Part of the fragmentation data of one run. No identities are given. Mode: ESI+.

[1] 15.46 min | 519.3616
```text
	83.0485 / 374
	104.1066 / 38
	135.1172 / 39
	137.1314 / 49
	151.0724 / 81
	152.0816 / 27
	181.1242 / 44
	184.0729 / 1000
	185.0766 / 60
	201.0708 / 28
	247.2423 / 65
	265.2500 / 211
	266.2599 / 77
	267.2537 / 26
	271.1300 / 821
	271.2469 / 36
	272.1322 / 112
	273.1322 / 37
	339.2904 / 139
	340.2889 / 59
	357.2965 / 88
	385.1966 / 40
```

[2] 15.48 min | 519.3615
```text
	81.0687 / 39
	83.0485 / 331
	86.0948 / 60
	95.0835 / 96
	121.1006 / 42
	135.1187 / 54
	151.0739 / 43
	181.1203 / 76
	184.0728 / 1000
	185.0770 / 79
	247.2419 / 99
	265.2510 / 353
	266.2611 / 49
	271.1289 / 829
	271.3081 / 46
	272.1344 / 184
	339.2863 / 237
	339.3516 / 42
	340.2951 / 94
	357.2969 / 145
	358.3103 / 46
	385.1777 / 45
```

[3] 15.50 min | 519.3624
```text
	83.0485 / 370
	95.0833 / 33
	181.1194 / 48
	183.0706 / 39
	184.0744 / 952
	184.1381 / 53
	184.1919 / 44
	209.1225 / 36
	221.1856 / 43
	247.1378 / 45
	247.2482 / 59
	265.2526 / 351
	266.2563 / 47
	271.1294 / 1000
	271.2725 / 34
	272.1332 / 179
	273.1380 / 34
	283.2724 / 50
	339.2899 / 185
	340.2860 / 60
	357.2968 / 175
	358.3027 / 41
```

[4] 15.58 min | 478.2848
```text
	81.0687 / 82
	83.0488 / 938
	84.0527 / 44
	135.1147 / 44
	139.1120 / 57
	151.0765 / 20
	181.1225 / 1000
	182.1268 / 125
```

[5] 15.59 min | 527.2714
```text
	81.0684 / 25
	83.0486 / 1000
	84.0522 / 75
	125.0594 / 23
	135.1174 / 29
	151.0743 / 181
	163.1096 / 27
	173.0612 / 23
	181.1217 / 112
	182.1251 / 24
	273.1099 / 84
	311.1276 / 23
	313.1403 / 22
	329.1435 / 24
	393.2064 / 24
	410.1917 / 25
	429.1923 / 49
```

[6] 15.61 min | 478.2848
```text
	81.0697 / 101
	83.0489 / 958
	84.0528 / 72
	135.1163 / 52
	139.1149 / 69
	181.1222 / 1000
	182.1264 / 113
```

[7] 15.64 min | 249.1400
```text
	81.0337 / 33
	81.0689 / 31
	83.0488 / 1000
	84.0517 / 59
	95.0125 / 312
	105.0690 / 35
	109.0659 / 44
	119.0847 / 22
	121.1005 / 27
	123.0801 / 28
	133.0647 / 48
	147.0807 / 99
	151.0748 / 338
	152.0792 / 31
```

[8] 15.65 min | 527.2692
```text
	81.0675 / 27
	83.0485 / 1000
	84.0521 / 72
	151.0755 / 51
	181.1230 / 162
	273.1133 / 120
	274.1145 / 23
	329.1375 / 48
	347.1411 / 22
	409.1920 / 20
	429.1935 / 75
```

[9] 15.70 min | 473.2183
```text
	81.0715 / 87
	83.0488 / 783
	93.0692 / 40
	129.0719 / 43
	135.1189 / 70
	147.0813 / 63
	151.0735 / 1000
	152.0793 / 47
	181.1189 / 76
	183.0676 / 122
	185.8906 / 43
	193.0874 / 142
	234.1186 / 41
	258.1092 / 42
	267.1959 / 46
	273.1318 / 59
	280.1334 / 58
	283.1242 / 72
	314.1727 / 40
	321.1168 / 46
	357.2252 / 49
	375.2429 / 68
```

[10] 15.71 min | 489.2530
```text
	73.9132 / 33
	81.0712 / 39
	83.0491 / 1000
	83.0844 / 40
	84.0528 / 86
	109.0669 / 33
	129.0534 / 61
	133.1028 / 32
	135.0791 / 24
	135.1196 / 24
	143.0684 / 30
	147.0804 / 24
	151.0762 / 324
	181.1237 / 150
	183.0616 / 91
	193.0852 / 37
	229.1189 / 26
	256.0986 / 25
	272.1984 / 29
	293.1082 / 30
	299.1630 / 25
	375.1456 / 26
```

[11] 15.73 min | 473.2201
```text
	81.0705 / 65
	83.0489 / 1000
	84.0554 / 57
	85.0569 / 43
	86.0519 / 43
	125.0643 / 70
	135.1123 / 49
	143.0648 / 43
	147.0790 / 85
	151.0750 / 691
	152.0786 / 77
	165.0558 / 55
	183.0649 / 116
	193.0863 / 105
	209.0773 / 44
	225.0771 / 42
	247.0960 / 54
	279.1081 / 50
	297.1108 / 49
	298.1182 / 49
	339.1239 / 59
	341.1727 / 47
```

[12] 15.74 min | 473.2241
```text
	83.0491 / 998
	91.0621 / 56
	105.0302 / 63
	123.0408 / 55
	133.0622 / 54
	135.1167 / 87
	143.0681 / 125
	151.0756 / 1000
	152.0766 / 179
	163.0724 / 66
	181.1241 / 72
	183.0658 / 180
	193.0825 / 211
	205.1462 / 55
	209.0771 / 69
	233.1527 / 55
	255.2372 / 58
	275.1189 / 55
	297.1135 / 57
	309.0130 / 64
	311.1420 / 101
	341.1833 / 61
```

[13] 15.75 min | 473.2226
```text
	83.0492 / 925
	84.0527 / 59
	123.0496 / 63
	133.0660 / 81
	135.1122 / 60
	143.0704 / 117
	147.0771 / 118
	151.0760 / 1000
	152.0780 / 80
	163.0723 / 67
	183.0636 / 385
	193.0840 / 285
	215.0738 / 89
	215.1031 / 65
	223.0926 / 68
	252.8330 / 57
	293.1158 / 76
	297.1119 / 77
	311.1262 / 61
	339.1227 / 71
	340.1161 / 53
	341.1706 / 123
```

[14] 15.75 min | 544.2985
```text
	83.0489 / 1000
	84.0501 / 39
	105.0354 / 30
	149.0964 / 30
	151.0747 / 743
	151.1799 / 29
	152.0798 / 52
	163.0771 / 45
	165.0554 / 59
	181.1220 / 208
	183.0660 / 153
	221.1144 / 28
	245.1117 / 28
	247.1257 / 47
	249.1466 / 47
	263.1225 / 83
	329.1416 / 49
	347.1151 / 80
	391.1873 / 48
	409.2028 / 38
	411.1757 / 40
	509.2484 / 29
```

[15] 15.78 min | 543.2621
```text
	83.0489 / 1000
	84.0521 / 58
	151.0751 / 678
	152.0782 / 58
	163.0768 / 60
	165.0551 / 119
	181.1224 / 113
	183.0647 / 117
	221.1166 / 33
	235.1274 / 35
	245.1157 / 34
	247.1339 / 81
	261.1123 / 27
	263.1266 / 88
	264.1313 / 32
	329.0977 / 37
	347.1133 / 187
	348.1287 / 43
	391.1902 / 34
	409.1976 / 41
	427.1809 / 36
	429.1905 / 32
```

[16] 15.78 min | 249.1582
```text
	81.0336 / 42
	81.0691 / 35
	83.0489 / 1000
	84.0517 / 52
	93.0698 / 20
	95.0126 / 366
	96.0163 / 22
	105.0697 / 39
	109.0645 / 66
	119.0860 / 27
	121.1008 / 34
	123.0807 / 34
	129.0699 / 29
	133.0650 / 52
	147.0791 / 127
	151.0750 / 334
	152.0790 / 20
```

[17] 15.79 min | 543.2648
```text
	83.0489 / 1000
	84.0549 / 35
	105.0332 / 37
	137.0574 / 27
	151.0749 / 402
	152.0760 / 24
	163.0752 / 31
	165.0551 / 97
	181.1225 / 68
	183.0632 / 137
	184.0649 / 25
	207.0591 / 32
	217.1177 / 33
	221.1182 / 26
	245.1225 / 27
	247.1306 / 47
	263.1275 / 77
	329.1708 / 28
	331.1191 / 24
	347.1125 / 187
	348.1181 / 46
	445.1848 / 44
```

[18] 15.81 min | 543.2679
```text
	83.0487 / 1000
	84.0529 / 34
	105.0347 / 68
	137.0587 / 43
	151.0760 / 267
	152.0808 / 28
	163.0784 / 56
	165.0534 / 155
	166.0574 / 39
	179.0724 / 26
	181.1223 / 93
	183.0647 / 235
	184.0694 / 27
	217.1214 / 32
	221.1186 / 34
	245.1126 / 56
	247.1342 / 55
	263.1263 / 123
	277.1073 / 26
	347.1147 / 242
	348.1135 / 71
	427.1783 / 42
```

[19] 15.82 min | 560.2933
```text
	83.0483 / 1000
	83.0844 / 31
	84.0527 / 37
	135.1155 / 27
	151.0769 / 129
	163.0782 / 60
	165.0538 / 90
	167.0650 / 40
	167.1055 / 67
	181.1218 / 111
	183.0645 / 206
	184.0703 / 40
	207.0683 / 29
	245.1170 / 50
	247.1271 / 68
	263.1270 / 235
	314.1341 / 68
	347.1123 / 371
	347.4177 / 31
	348.1149 / 107
	445.1830 / 140
	446.1858 / 87
```

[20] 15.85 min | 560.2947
```text
	83.0491 / 1000
	84.0509 / 70
	105.0329 / 38
	151.0757 / 144
	152.0792 / 33
	163.0745 / 121
	165.0553 / 127
	167.1054 / 44
	179.0714 / 42
	181.1216 / 89
	183.0642 / 266
	207.0609 / 33
	221.1110 / 35
	263.1276 / 199
	264.1287 / 49
	281.1426 / 47
	295.1156 / 74
	347.1120 / 617
	347.2154 / 37
	348.1147 / 135
	445.1874 / 182
	446.2001 / 43
```

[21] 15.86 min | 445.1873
```text
	81.0698 / 60
	83.0486 / 1000
	84.0556 / 44
	105.0326 / 85
	123.0434 / 141
	123.1128 / 48
	124.1456 / 113
	135.1100 / 68
	137.0929 / 71
	151.0743 / 157
	167.0685 / 61
	181.1231 / 301
	183.0594 / 74
	184.0871 / 60
	197.9151 / 77
	207.0614 / 57
	249.1391 / 46
	263.1315 / 54
	281.0919 / 47
	287.1813 / 46
	307.0691 / 48
	347.1773 / 57
```

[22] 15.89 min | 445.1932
```text
	81.0695 / 48
	83.0232 / 50
	83.0487 / 1000
	84.0537 / 47
	105.0336 / 45
	109.0983 / 41
	121.0661 / 65
	123.0438 / 100
	131.0824 / 41
	133.1001 / 54
	135.1146 / 43
	137.0574 / 211
	151.0746 / 59
	163.0690 / 44
	165.0548 / 202
	167.1007 / 92
	181.1236 / 213
	183.0652 / 63
	211.1049 / 47
	235.9359 / 39
	271.0538 / 57
	271.2903 / 55
```

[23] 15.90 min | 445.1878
```text
	67.0535 / 48
	81.0682 / 47
	83.0489 / 1000
	84.0500 / 73
	99.0456 / 43
	105.0479 / 41
	123.0438 / 98
	137.0614 / 82
	139.1096 / 82
	151.0720 / 127
	165.0560 / 204
	167.0651 / 64
	167.1049 / 42
	181.1209 / 190
	183.0684 / 65
	185.0860 / 52
	271.0622 / 121
	288.0979 / 57
	301.1121 / 46
	329.1475 / 44
	333.1634 / 48
	347.1093 / 75
```

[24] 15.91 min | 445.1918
```text
	83.0488 / 1000
	84.0515 / 55
	97.0932 / 60
	105.0333 / 55
	121.0998 / 94
	123.0425 / 83
	124.0516 / 93
	137.0588 / 189
	139.1097 / 75
	147.0883 / 60
	151.0744 / 126
	153.0874 / 87
	163.0717 / 63
	165.0567 / 97
	167.1082 / 85
	181.1248 / 217
	183.0629 / 91
	221.1227 / 60
	308.1483 / 72
	347.1306 / 71
	347.1743 / 74
	349.0685 / 58
```

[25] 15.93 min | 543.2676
```text
	83.0490 / 1000
	84.0531 / 67
	105.0331 / 53
	123.0420 / 35
	137.0584 / 33
	151.0745 / 124
	163.0752 / 92
	165.0545 / 147
	181.1225 / 95
	183.0657 / 174
	207.0662 / 24
	217.1240 / 24
	221.1191 / 28
	229.1251 / 28
	245.1140 / 56
	247.1352 / 27
	263.1291 / 128
	329.1315 / 27
	347.1117 / 568
	348.1161 / 136
	411.1787 / 25
	445.1846 / 49
```

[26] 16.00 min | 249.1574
```text
	79.0549 / 24
	81.0333 / 40
	81.0707 / 35
	83.0491 / 1000
	84.0521 / 50
	91.0550 / 23
	95.0126 / 379
	96.0161 / 21
	105.0700 / 46
	109.0650 / 54
	119.0859 / 30
	121.1017 / 41
	123.0801 / 23
	129.0704 / 25
	133.0648 / 55
	147.0809 / 112
	151.0762 / 333
	152.0784 / 28
```

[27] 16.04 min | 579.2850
```text
	81.0713 / 147
	83.0490 / 656
	123.1161 / 111
	149.1316 / 106
	151.0745 / 405
	163.0720 / 168
	181.1236 / 241
	183.0619 / 178
	243.2111 / 294
	244.2161 / 195
	261.2202 / 788
	262.2230 / 175
	279.2476 / 105
	280.1627 / 103
	317.1371 / 128
	335.2579 / 193
	336.2650 / 112
	353.2689 / 1000
	354.2731 / 189
	365.1295 / 117
	445.2392 / 109
	463.2002 / 165
```

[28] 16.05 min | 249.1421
```text
	79.0533 / 21
	81.0338 / 37
	81.0695 / 31
	83.0488 / 1000
	84.0520 / 50
	93.0698 / 20
	95.0126 / 358
	105.0698 / 35
	109.0640 / 62
	119.0853 / 32
	121.1006 / 29
	123.0812 / 37
	133.0654 / 53
	147.0807 / 101
	151.0753 / 352
	152.0782 / 25
```

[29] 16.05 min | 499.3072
```text
	83.0487 / 534
	84.0519 / 43
	95.0101 / 36
	101.0596 / 27
	133.0653 / 29
	135.1123 / 50
	151.0758 / 1000
	152.0789 / 128
	165.1476 / 21
	171.0971 / 42
	183.0642 / 29
	217.1376 / 21
	227.1252 / 28
	229.1299 / 23
	231.1311 / 126
	232.1397 / 50
	249.1482 / 126
	250.1449 / 33
	271.2777 / 28
	327.2509 / 29
	365.3045 / 22
	483.3665 / 22
```

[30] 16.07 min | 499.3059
```text
	83.0489 / 323
	84.0518 / 50
	131.0868 / 23
	133.0654 / 39
	151.0757 / 1000
	152.0795 / 85
	171.1032 / 20
	231.1380 / 82
	232.1434 / 32
	249.1488 / 129
	313.2695 / 31
```

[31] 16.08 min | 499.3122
```text
	83.0491 / 323
	84.0527 / 21
	133.0638 / 34
	151.0751 / 1000
	152.0782 / 76
	231.1368 / 124
	232.1444 / 23
	249.1484 / 129
```

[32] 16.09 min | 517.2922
```text
	83.0493 / 531
	104.1058 / 41
	123.0449 / 29
	135.1165 / 86
	136.1193 / 36
	143.0709 / 51
	151.0744 / 1000
	152.0806 / 73
	153.0820 / 39
	159.1236 / 29
	181.1203 / 59
	183.0663 / 43
	184.0712 / 119
	201.0724 / 42
	203.1772 / 26
	221.1947 / 31
	231.1365 / 78
	249.1482 / 217
	250.1497 / 51
	263.1304 / 27
	271.1306 / 420
	272.1324 / 27
```

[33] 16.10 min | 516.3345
```text
	83.0487 / 410
	84.0517 / 28
	133.0662 / 31
	135.1172 / 149
	151.0748 / 1000
	152.0791 / 76
	181.1242 / 23
	183.0694 / 38
	184.0703 / 25
	199.0557 / 21
	201.1608 / 27
	217.1457 / 21
	219.1342 / 27
	231.1376 / 81
	249.1485 / 333
	250.1540 / 65
	271.1317 / 171
	365.2198 / 21
```

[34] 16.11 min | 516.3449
```text
	83.0492 / 449
	84.0522 / 24
	135.1161 / 90
	151.0749 / 1000
	152.0796 / 136
	181.1241 / 21
	183.0637 / 28
	231.1357 / 72
	232.1385 / 29
	249.1477 / 266
	250.1546 / 35
	271.1307 / 103
```

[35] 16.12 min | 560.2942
```text
	83.0488 / 1000
	84.0537 / 36
	123.0417 / 42
	151.0754 / 282
	152.0760 / 70
	163.0758 / 62
	165.0553 / 51
	179.0768 / 43
	181.1224 / 74
	183.0643 / 353
	221.1198 / 38
	243.1378 / 39
	245.1155 / 63
	249.1498 / 95
	263.1292 / 225
	264.1282 / 57
	347.1129 / 597
	348.1133 / 160
	365.1182 / 48
	427.1712 / 49
	445.1841 / 241
	446.1808 / 94
```

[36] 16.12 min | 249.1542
```text
	81.0333 / 38
	81.0692 / 33
	83.0492 / 1000
	84.0517 / 68
	91.0554 / 25
	95.0128 / 339
	96.0154 / 30
	105.0709 / 39
	109.0649 / 58
	121.1018 / 31
	123.0794 / 37
	129.0696 / 24
	133.0644 / 63
	147.0808 / 89
	151.0752 / 317
	152.0800 / 27
```

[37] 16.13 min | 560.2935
```text
	83.0489 / 1000
	84.0528 / 62
	133.0706 / 33
	135.1196 / 38
	151.0744 / 325
	152.0787 / 36
	163.0749 / 103
	165.0538 / 51
	181.1310 / 38
	183.0652 / 285
	184.0657 / 34
	201.0762 / 47
	231.1401 / 38
	249.1463 / 133
	263.1273 / 214
	264.1315 / 53
	295.1205 / 55
	347.1119 / 695
	348.1154 / 149
	365.1179 / 53
	445.1860 / 281
	446.1913 / 126
```

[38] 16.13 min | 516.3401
```text
	83.0486 / 299
	84.0523 / 23
	133.0661 / 21
	135.1199 / 46
	151.0751 / 1000
	151.1200 / 34
	152.0790 / 106
	183.0672 / 21
	199.0618 / 23
	219.1368 / 24
	231.1413 / 109
	249.1475 / 280
	250.1488 / 62
	271.1319 / 108
```

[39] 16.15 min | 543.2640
```text
	83.0495 / 1000
	84.0509 / 57
	105.0358 / 23
	123.0441 / 26
	137.0604 / 25
	151.0751 / 147
	163.0740 / 79
	165.0538 / 114
	181.1223 / 39
	183.0655 / 194
	184.0680 / 26
	189.0492 / 22
	193.0890 / 37
	245.1196 / 31
	247.1308 / 42
	249.1442 / 23
	263.1296 / 104
	264.1288 / 21
	347.1112 / 444
	348.1117 / 89
	445.1821 / 51
```

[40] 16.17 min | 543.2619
```text
	81.0693 / 24
	83.0491 / 1000
	84.0516 / 48
	123.0431 / 40
	135.1151 / 33
	147.0777 / 28
	151.0751 / 188
	163.0763 / 83
	165.0547 / 65
	181.1252 / 64
	183.0652 / 183
	193.0852 / 45
	221.1108 / 29
	245.1166 / 62
	247.1328 / 43
	249.1502 / 34
	263.1282 / 123
	265.1429 / 26
	347.1113 / 439
	348.1149 / 115
	357.1707 / 30
	445.1878 / 44
```

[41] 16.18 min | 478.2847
```text
	81.0690 / 81
	83.0486 / 1000
	84.0540 / 42
	93.0699 / 22
	135.1174 / 45
	139.1105 / 45
	151.0752 / 41
	166.1007 / 21
	181.1225 / 957
	182.1243 / 158
	339.2866 / 118
	340.3036 / 33
	462.2744 / 21
```

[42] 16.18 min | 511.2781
```text
	83.0491 / 1000
	84.0525 / 80
	95.0182 / 30
	99.0822 / 28
	125.0593 / 107
	135.1195 / 29
	149.0963 / 33
	151.0760 / 385
	152.0778 / 47
	181.1259 / 46
	184.0731 / 25
	215.1142 / 35
	247.1311 / 28
	249.1524 / 101
	339.2824 / 24
	341.3076 / 49
	375.2004 / 48
	377.1796 / 38
	379.4054 / 27
	395.1802 / 36
	475.2381 / 23
	509.2427 / 33
```

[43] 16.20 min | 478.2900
```text
	71.0883 / 26
	81.0684 / 80
	83.0490 / 865
	84.0511 / 63
	135.1181 / 72
	139.1108 / 67
	151.0714 / 35
	179.1088 / 22
	181.1214 / 1000
	181.2047 / 33
	182.1263 / 123
	193.1229 / 22
	263.1414 / 26
	339.2870 / 88
	354.2224 / 25
	381.3112 / 21
```

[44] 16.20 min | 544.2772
```text
	83.0488 / 1000
	83.0783 / 29
	84.0518 / 48
	123.0440 / 29
	137.0575 / 38
	147.0819 / 49
	151.0755 / 210
	163.0744 / 107
	165.0549 / 86
	181.1234 / 76
	183.0647 / 188
	193.0852 / 74
	245.1175 / 51
	247.1323 / 59
	263.1295 / 125
	264.1285 / 25
	347.1119 / 592
	347.2400 / 23
	347.2837 / 26
	348.1155 / 119
	349.1177 / 23
	445.1819 / 78
```

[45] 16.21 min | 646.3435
```text
	83.0497 / 1000
	84.0515 / 69
	99.0795 / 53
	135.1174 / 65
	151.0759 / 869
	152.0800 / 105
	181.1219 / 160
	201.1651 / 46
	231.1364 / 94
	247.1345 / 370
	248.1356 / 48
	249.1503 / 187
	300.1235 / 404
	301.1252 / 88
	343.1480 / 54
	428.8381 / 49
	432.1839 / 74
	450.1910 / 224
	451.2071 / 50
	530.2523 / 109
	531.2394 / 53
	548.2469 / 45
```

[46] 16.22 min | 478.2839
```text
	81.0700 / 84
	83.0493 / 787
	84.0515 / 60
	135.1182 / 44
	139.1104 / 35
	181.1224 / 1000
	182.1265 / 154
	339.2906 / 58
```

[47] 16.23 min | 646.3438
```text
	81.0711 / 47
	83.0486 / 1000
	84.0526 / 61
	99.0826 / 57
	133.0610 / 37
	151.0746 / 867
	181.1217 / 111
	201.0743 / 35
	231.1373 / 101
	247.1331 / 276
	249.1494 / 285
	300.1206 / 328
	301.1208 / 114
	349.1620 / 42
	380.1870 / 38
	398.1879 / 89
	427.4670 / 45
	432.1721 / 59
	450.1877 / 155
	451.1929 / 43
	466.2089 / 44
	530.2799 / 52
```

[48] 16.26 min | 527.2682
```text
	83.0488 / 894
	84.0527 / 45
	97.0649 / 23
	105.0697 / 21
	109.0637 / 21
	133.0647 / 29
	135.1185 / 24
	147.0762 / 24
	151.0747 / 1000
	152.0792 / 102
	167.0690 / 21
	181.1228 / 53
	183.0633 / 21
	229.1155 / 25
	245.1170 / 27
	247.1354 / 36
	261.1116 / 22
	263.1269 / 36
	412.2282 / 20
```

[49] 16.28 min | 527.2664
```text
	83.0490 / 821
	84.0526 / 53
	95.0133 / 24
	133.0652 / 22
	151.0752 / 1000
	152.0791 / 112
	181.1245 / 50
	182.1299 / 22
	183.0643 / 29
	229.1234 / 23
	247.1369 / 23
	261.1082 / 21
	263.1276 / 31
	395.1901 / 21
	413.1844 / 27
```

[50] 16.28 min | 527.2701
```text
	83.0486 / 803
	84.0523 / 38
	97.0630 / 33
	133.0628 / 28
	151.0757 / 1000
	152.0781 / 101
	181.1229 / 54
	229.1209 / 41
	247.1290 / 29
	261.1086 / 22
	413.1972 / 27
```

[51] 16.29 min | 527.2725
```text
	83.0490 / 901
	84.0520 / 57
	97.0631 / 26
	133.0649 / 50
	135.1135 / 21
	149.0945 / 24
	151.0753 / 1000
	152.0791 / 103
	181.1257 / 44
	229.1258 / 23
	247.1336 / 26
	261.1109 / 30
	411.1932 / 22
	413.1997 / 21
```

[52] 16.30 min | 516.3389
```text
	83.0487 / 236
	133.0643 / 49
	137.1304 / 43
	151.0750 / 1000
	152.0787 / 111
	231.1365 / 106
	232.1412 / 26
	249.1487 / 254
	250.1514 / 35
	271.1331 / 82
```

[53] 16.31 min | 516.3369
```text
	83.0492 / 221
	133.0631 / 35
	137.1332 / 24
	151.0752 / 1000
	152.0789 / 112
	231.1394 / 120
	249.1489 / 289
	250.1534 / 50
	271.1296 / 88
```

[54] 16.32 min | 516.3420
```text
	83.0490 / 224
	133.0648 / 39
	137.1326 / 40
	151.0752 / 1000
	152.0802 / 123
	231.1393 / 109
	232.1407 / 23
	249.1485 / 266
	250.1501 / 61
	271.1338 / 76
```

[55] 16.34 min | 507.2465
```text
	81.0695 / 31
	83.0490 / 1000
	84.0507 / 49
	95.0163 / 32
	104.1076 / 33
	133.0664 / 35
	141.0859 / 30
	149.0943 / 90
	151.0755 / 350
	152.0793 / 34
	163.0750 / 24
	181.1203 / 40
	183.0696 / 30
	215.1098 / 31
	243.1011 / 116
	327.1209 / 80
	330.1810 / 29
	357.1679 / 45
	407.1912 / 34
	408.2163 / 29
	409.1548 / 34
	471.2191 / 25
```

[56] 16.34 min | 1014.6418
```text
	151.0750 / 53
	249.1478 / 1000
	250.1519 / 148
	251.1527 / 21
	499.3080 / 165
	500.3012 / 107
	516.3306 / 685
	517.3352 / 299
	518.3431 / 25
	521.2799 / 47
```

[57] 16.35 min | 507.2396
```text
	81.0669 / 28
	83.0491 / 1000
	84.0520 / 83
	95.0131 / 41
	113.0219 / 23
	123.0808 / 21
	135.1185 / 22
	149.0945 / 77
	151.0756 / 237
	152.0817 / 26
	161.0986 / 22
	181.1203 / 30
	229.1245 / 21
	243.0977 / 131
	257.1250 / 23
	327.1222 / 56
	339.1497 / 21
	407.1785 / 63
	408.1771 / 25
	409.1605 / 69
	411.1778 / 25
	489.2543 / 37
```

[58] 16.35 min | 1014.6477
```text
	151.0748 / 73
	249.1479 / 1000
	250.1529 / 160
	251.1543 / 30
	499.3051 / 174
	500.3072 / 76
	516.3311 / 707
	517.3324 / 280
	518.3419 / 33
	521.2905 / 58
```

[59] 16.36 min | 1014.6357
```text
	151.0747 / 69
	249.1482 / 1000
	249.2126 / 34
	250.1520 / 179
	251.1540 / 25
	271.1248 / 25
	499.3051 / 206
	500.3088 / 78
	516.3318 / 759
	516.4764 / 21
	517.3334 / 291
	518.3423 / 46
	521.2885 / 61
```

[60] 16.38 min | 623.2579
```text
	83.0485 / 638
	151.0747 / 784
	181.1176 / 237
	182.8248 / 185
	231.1341 / 377
	249.1481 / 544
	250.1484 / 298
	251.1751 / 228
	452.7603 / 185
	469.5148 / 219
	507.3858 / 192
	562.0191 / 210
	563.2398 / 298
	564.2410 / 210
	565.2407 / 182
	582.3669 / 182
	607.2352 / 1000
	608.1832 / 201
	608.2775 / 313
	609.8152 / 246
	616.5160 / 225
	621.1364 / 201
```

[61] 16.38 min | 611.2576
```text
	81.0695 / 35
	83.0465 / 143
	83.1000 / 44
	121.1010 / 28
	151.0711 / 52
	164.0959 / 30
	197.1318 / 35
	211.1031 / 26
	271.1836 / 23
	329.1432 / 32
	350.2235 / 26
	479.2384 / 31
	515.3746 / 34
	551.2178 / 22
	611.2509 / 1000
```

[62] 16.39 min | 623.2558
```text
	83.0484 / 64
	124.0848 / 21
	151.0737 / 54
	249.1507 / 32
	280.1209 / 23
	296.2187 / 12
	383.4217 / 17
	406.2672 / 11
	442.2000 / 14
	490.5464 / 16
	510.2692 / 16
	517.7502 / 16
	519.2158 / 14
	539.9359 / 19
	547.2092 / 17
	563.2209 / 18
	564.3414 / 15
	565.2285 / 14
	607.2562 / 73
	607.6938 / 11
	608.2513 / 32
	623.2474 / 1000
```

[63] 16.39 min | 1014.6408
```text
	151.0748 / 51
	249.1493 / 1000
	250.1523 / 172
	251.1557 / 35
	499.3034 / 180
	500.3078 / 81
	516.3306 / 748
	516.5666 / 22
	517.3337 / 291
	518.3344 / 45
	521.2870 / 89
```

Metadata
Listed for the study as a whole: Myoporeae, Eremophila, Bontia daphnoides, Myoporum
MS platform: micrOTOF-Q II
Study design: Leaf extracts of 291 species and subspecies of the plant tribe Myoporeae, mainly Eremophila, were profiled by untargeted LC-MS/MS to build a molecular network of chemical diversity. Samples are grouped by phylogenetic clade, leaf traits, pollination, distribution and traditional use. Pooled QC samples are included.
Material: leaf extract
Dataset: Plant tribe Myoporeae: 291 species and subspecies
